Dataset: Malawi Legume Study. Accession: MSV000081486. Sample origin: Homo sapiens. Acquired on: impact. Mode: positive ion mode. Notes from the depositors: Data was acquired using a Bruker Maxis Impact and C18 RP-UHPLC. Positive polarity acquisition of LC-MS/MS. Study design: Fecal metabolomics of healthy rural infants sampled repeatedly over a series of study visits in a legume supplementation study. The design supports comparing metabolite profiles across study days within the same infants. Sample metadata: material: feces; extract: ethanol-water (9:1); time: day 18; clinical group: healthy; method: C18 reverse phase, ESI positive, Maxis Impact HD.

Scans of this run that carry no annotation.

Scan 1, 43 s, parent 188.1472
128.107 999
145.134 991
163.940 189
86.092 185
188.150 157
130.118 133
169.135 133
129.107 129
140.977 129
113.980 121
171.063 121
177.026 121
97.992 113
154.015 109

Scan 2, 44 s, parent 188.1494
145.135 999
86.097 515
128.108 511
188.148 106
129.114 92
181.951 82
146.137 71
114.085 60
114.974 60
126.089 50
116.002 35
141.997 35
100.993 34
118.943 32

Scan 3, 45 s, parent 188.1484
145.134 999
128.107 923
86.096 528
146.135 203
129.100 84
169.131 71
163.937 54
159.977 48
127.116 47
131.119 47
188.148 47
171.041 44
83.978 42
108.955 33

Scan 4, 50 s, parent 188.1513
145.135 999
128.107 502
86.097 329
169.129 102
146.137 100
181.950 68
170.135 61
84.961 49
129.108 48
176.039 44
127.037 40
119.949 37
149.969 32
87.099 26

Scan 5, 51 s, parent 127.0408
127.041 999
84.961 347
102.970 68
109.029 51
110.058 47
86.094 39

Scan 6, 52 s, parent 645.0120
645.007 999
533.910 870
486.073 685
495.332 685
470.748 629
567.249 629
374.398 555
543.410 555
95.061 518
531.689 518
301.076 463
421.961 463
511.504 463
247.151 444

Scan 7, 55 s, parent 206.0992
188.072 999
146.061 492
118.064 184
189.072 127
159.090 113
147.065 72
132.084 60
115.056 58
144.079 52
130.071 38
170.060 36
197.035 33
117.059 28
145.080 25

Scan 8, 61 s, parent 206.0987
188.072 999
146.059 424
189.075 210
144.079 122
118.062 85
132.082 83
170.061 79
130.065 52
174.988 44
119.073 40
144.057 40
117.058 38
143.074 37
159.095 37

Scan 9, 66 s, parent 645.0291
645.020 999
521.079 704
574.542 549
237.018 521
561.453 478
289.158 464
525.514 436
325.941 422
510.029 422
507.243 394
399.828 380
521.012 380
308.017 366
401.952 366

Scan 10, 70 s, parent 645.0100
645.008 999
542.411 454
197.016 421
399.897 330
489.551 330
484.278 297
553.539 231
503.564 215
643.168 206
397.845 198
503.894 190
254.949 182
277.040 182
336.016 182

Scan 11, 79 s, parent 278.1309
261.099 999
123.066 578
278.131 386
226.044 269
182.029 241
124.076 234
110.070 214
122.035 207
150.045 200
216.076 200
255.974 186
262.078 186
125.979 179
150.061 179

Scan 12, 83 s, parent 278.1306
262.100 999
261.100 790
151.064 523
219.091 485
216.100 428
150.059 419
186.070 419
123.073 371
137.055 371
124.067 362
232.101 343
197.091 276
145.051 266
149.132 257

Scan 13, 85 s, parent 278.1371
262.106 999
261.098 905
150.059 702
219.093 385
133.032 297
187.097 297
104.048 263
245.212 250
247.074 236
127.040 216
149.086 216
204.101 216
165.021 203
150.114 196

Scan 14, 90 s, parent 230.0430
230.043 999
84.960 149
130.092 91
211.204 88
209.002 79
109.100 76
145.050 67
161.015 64
223.999 64
177.020 62
167.057 59

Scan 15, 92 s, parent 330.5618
162.056 999
282.033 529
208.062 369
149.058 360
236.050 208
238.038 155
190.048 143
264.002 134
210.047 128
300.035 128
146.062 125
254.039 122
283.055 113
220.031 101

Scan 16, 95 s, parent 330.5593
162.053 999
282.028 854
208.061 502
238.039 407
190.050 382
149.059 314
300.039 185
210.040 170
220.025 154
256.051 142
149.028 126
192.034 126
264.017 114
260.053 108

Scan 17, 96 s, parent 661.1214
453.062 999
282.030 585
264.019 326
471.076 288
454.071 252
208.058 168
162.052 156
256.050 152
246.006 114
202.020 101
273.019 98
455.068 98
472.040 98
509.008 87

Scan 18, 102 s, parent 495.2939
495.298 999
493.280 282
147.046 138
239.108 124
237.086 104
350.142 104
267.103 102
102.059 99
436.974 90
169.134 82
183.066 82
251.078 82
252.074 82
296.965 82

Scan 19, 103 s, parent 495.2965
495.301 999
493.275 354
81.036 98
440.052 92
199.043 90
155.123 87
189.174 85
317.822 82
441.175 77
355.048 74
223.072 71
110.975 69
171.042 69
115.084 66

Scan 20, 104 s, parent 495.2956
495.297 999
493.281 512
229.206 216
337.111 139
460.553 125
239.106 117
338.017 117
275.715 107
411.973 99
346.746 88
358.927 88
436.411 88
202.054 85
297.991 85

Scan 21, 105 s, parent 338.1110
338.107 999
336.227 470
206.118 435
170.033 194
105.036 188
293.286 182
119.060 176
249.083 170
263.085 153
145.141 141
295.099 135
80.945 129
313.921 129
320.130 129

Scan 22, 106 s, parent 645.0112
223.032 999
570.982 946
584.693 920
351.021 894
643.142 894
105.071 868
515.148 868
409.081 841
188.943 815
355.010 815
271.883 789
347.975 789
378.882 684
629.335 684

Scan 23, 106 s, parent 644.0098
644.011 999
515.014 121
272.971 102
348.046 97
535.325 83
640.989 78
257.081 72
311.946 72
451.038 72
450.656 70
470.416 70
499.398 70
534.944 70
610.028 70

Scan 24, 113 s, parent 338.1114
336.231 999
338.108 713
206.119 518
234.125 277
207.125 263
194.080 182
278.146 141
132.905 136
324.955 136
331.226 127
320.207 123
228.909 118
285.067 118
117.073 114

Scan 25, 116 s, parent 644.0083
644.012 999
577.044 118
83.023 104
504.319 104
483.832 98
564.247 95
469.184 93
312.025 90
482.867 87
456.498 84
201.000 79
437.138 79
339.019 76
540.268 76

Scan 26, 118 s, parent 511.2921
511.292 999
437.208 147
127.038 87
411.088 80
129.138 78
261.990 72
398.035 69
403.966 67
420.178 67
219.019 65
440.246 65
224.061 61
413.490 61
193.100 59

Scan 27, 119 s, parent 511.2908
511.293 999
342.093 152
437.210 118
227.079 113
485.757 113
386.376 107
129.139 98
320.698 96
246.063 93
350.001 87
472.106 87
494.263 84
495.271 84
268.072 82

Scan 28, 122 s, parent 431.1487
431.151 999
198.023 307
217.109 292
216.050 94
414.107 88
199.024 82
233.128 81
199.093 72
130.073 69
335.033 67
415.133 67
326.693 62
134.064 58
408.939 55

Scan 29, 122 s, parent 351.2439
206.118 999
351.245 337
207.121 131
277.190 99
208.123 93
321.736 90
203.072 88
334.855 88
137.059 85
256.901 79
309.807 79
247.078 77
316.111 74
332.888 74

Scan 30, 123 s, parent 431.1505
431.148 999
217.107 234
134.060 199
198.020 182
232.121 122
173.083 120
218.112 86
420.510 81
408.485 75
368.085 73
336.030 71
105.039 69
248.852 69
268.060 69

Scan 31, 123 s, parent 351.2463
206.118 999
351.248 271
207.124 250
349.161 118
189.826 72
128.109 68
99.988 66
172.128 66
322.689 66
149.054 62
332.826 62
145.133 60
188.109 60
123.047 58

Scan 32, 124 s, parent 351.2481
206.115 999
207.121 263
351.251 217
333.217 152
149.063 112
349.006 70
349.146 66
318.185 62
349.103 62
271.128 60
286.046 60
128.071 58
222.144 58
318.939 56

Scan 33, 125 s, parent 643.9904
430.436 999
602.012 716
505.537 679
613.537 679
309.882 641
518.387 528
418.875 509
464.282 509
511.478 509
405.009 490
546.258 490
641.008 471
270.980 452
423.172 452

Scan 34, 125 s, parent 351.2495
206.119 999
351.247 552
207.122 162
202.193 139
168.026 105
296.161 97
130.054 94
86.062 91
349.304 88
303.182 83
155.077 80
156.048 74
290.099 74
333.206 74

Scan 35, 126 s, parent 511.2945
511.293 999
129.137 130
509.284 126
366.132 100
267.071 91
225.059 72
437.220 72
351.994 71
495.292 71
423.248 69
338.142 63
355.988 63
297.847 56
265.260 54

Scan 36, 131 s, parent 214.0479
214.048 999
125.983 41
188.120 35
143.998 31
184.983 31
185.003 27
186.920 23

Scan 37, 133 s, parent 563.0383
293.014 999
291.144 552
396.060 117
294.017 101
449.979 92
187.112 78
266.022 71
423.173 71
295.004 69
388.881 69
558.586 69
251.131 66
311.023 66
504.051 66

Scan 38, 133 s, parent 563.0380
293.016 999
294.018 199
291.147 130
292.156 119
363.009 117
295.014 104
156.012 102
271.034 99
311.017 80
314.997 75
518.038 70
550.209 64
423.262 59
349.010 57

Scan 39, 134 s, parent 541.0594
271.033 999
156.010 561
272.034 182
273.030 140
208.068 69
364.017 64
312.986 60
408.747 58
454.033 56
218.964 53
417.945 51
157.014 50
521.207 50
239.043 48

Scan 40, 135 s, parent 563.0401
293.013 999
311.027 187
345.002 157
291.147 121
529.058 121
356.963 118
424.904 108
294.021 105
345.034 105
335.861 102
398.400 102
498.902 98
549.370 98
312.029 95

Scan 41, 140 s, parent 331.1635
331.162 999
149.061 152
278.869 117
279.122 97
291.028 94
177.014 81
255.954 81
149.008 67
196.874 64
223.016 64
248.165 64
292.895 64
120.030 62
83.087 60

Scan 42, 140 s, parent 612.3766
118.087 999
495.290 147
175.121 119
323.074 99
612.369 93
315.946 91
355.105 91
512.678 91
530.690 91
493.575 85
497.303 85
545.849 85
507.573 82
485.479 79

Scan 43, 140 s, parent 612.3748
118.086 999
495.288 447
119.089 188
496.304 157
481.969 136
466.271 114
536.828 105
173.056 102
514.966 99
301.134 96
337.110 96
167.085 92
239.033 92
339.083 89

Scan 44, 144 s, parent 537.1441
371.081 999
389.089 940
241.037 857
223.028 839
205.017 402
390.093 253
259.051 212
372.088 186
187.006 147
242.043 137
215.053 84
373.078 75
350.969 74
528.785 71

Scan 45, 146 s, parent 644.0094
644.010 999
398.992 105
506.130 89
421.032 81
550.461 81
396.991 74
559.852 74
208.068 69
407.070 69
640.469 69
253.043 67
471.988 67
502.566 67
361.907 65

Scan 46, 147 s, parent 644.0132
644.009 999
510.122 147
475.482 131
441.088 109
442.988 102
460.446 102
485.114 96
516.831 96
601.083 96
359.340 93
491.978 93
479.203 89
556.350 86
312.195 83

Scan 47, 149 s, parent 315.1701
149.059 999
315.167 529
313.161 97
86.096 91
150.063 80
165.057 80
256.963 76
180.958 71
242.108 69
252.950 65
313.124 63
130.064 56
154.999 56
237.088 56

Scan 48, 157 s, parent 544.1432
544.141 999
156.011 769
371.130 347
198.025 174
389.141 152
108.042 114
372.119 110
174.090 107
542.263 107
91.052 66
92.051 65
158.009 58
166.095 58
236.113 58

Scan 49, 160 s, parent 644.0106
644.012 999
442.994 118
80.951 115
453.406 115
641.335 111
317.065 105
382.116 105
514.147 105
524.546 105
284.149 102
233.998 98
333.010 98
352.113 98
439.077 92

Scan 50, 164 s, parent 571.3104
569.315 999
571.318 641
206.117 232
181.051 164
406.234 131
312.892 93
138.059 90
427.676 90
206.175 87
341.962 87
360.227 87
112.074 82
468.717 82
568.915 82

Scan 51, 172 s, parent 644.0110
644.009 999
177.057 136
424.203 123
208.076 111
329.162 111
590.197 105
641.018 102
541.936 99
599.738 99
167.066 96
268.061 92
319.173 92
342.020 86
367.375 86

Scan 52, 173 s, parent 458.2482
458.242 999
334.162 595
335.175 233
260.129 165
333.157 153
235.785 135
237.779 132
317.167 123
455.246 123
391.885 114
327.153 105
439.186 102
260.073 99
406.940 99

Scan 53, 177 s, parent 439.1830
439.185 999
201.059 227
422.158 164
323.087 155
245.049 118
424.306 118
175.001 115
251.074 107
256.156 107
421.490 98
256.969 95
380.111 95
391.897 95
91.056 92

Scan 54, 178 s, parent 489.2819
197.105 999
489.285 731
180.077 473
142.097 302
419.321 164
487.259 151
327.191 137
197.075 127
301.156 124
295.044 121
203.042 117
487.179 117
206.084 114
79.999 111

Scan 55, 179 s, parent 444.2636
299.083 999
180.105 854
299.112 805
145.138 543
218.087 504
284.003 504
319.185 437
412.467 369
149.102 349
319.153 330
187.117 310
169.104 301
318.020 301
146.138 281

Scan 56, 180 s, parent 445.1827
445.184 999
145.133 121
154.098 65
305.187 60
319.165 59
411.949 48
189.051 40
205.014 34
120.081 33
295.054 33
318.988 32
442.731 32
146.137 31
367.938 31

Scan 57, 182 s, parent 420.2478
420.252 999
418.243 173
418.117 106
317.053 94
300.166 85
338.862 83
403.184 83
195.109 81
194.102 78
272.196 76
314.172 74
395.145 74
166.059 71
295.167 71

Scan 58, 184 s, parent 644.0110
181.050 999
644.009 667
209.077 297
407.052 152
597.255 124
201.012 121
224.019 121
271.053 118
319.242 114
371.008 114
466.410 114
465.909 107
282.030 104
511.466 104

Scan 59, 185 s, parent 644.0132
644.007 999
181.052 517
210.085 147
634.079 135
513.744 123
209.087 112
187.146 106
395.080 106
534.711 106
566.465 106
262.987 100
389.128 97
495.174 97
195.104 91

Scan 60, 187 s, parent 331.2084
331.210 999
149.061 254
329.193 87
267.078 71
249.101 65
254.054 65
239.182 63
201.076 61
291.076 57
284.037 53
183.083 51
322.120 51
140.066 45
301.084 45
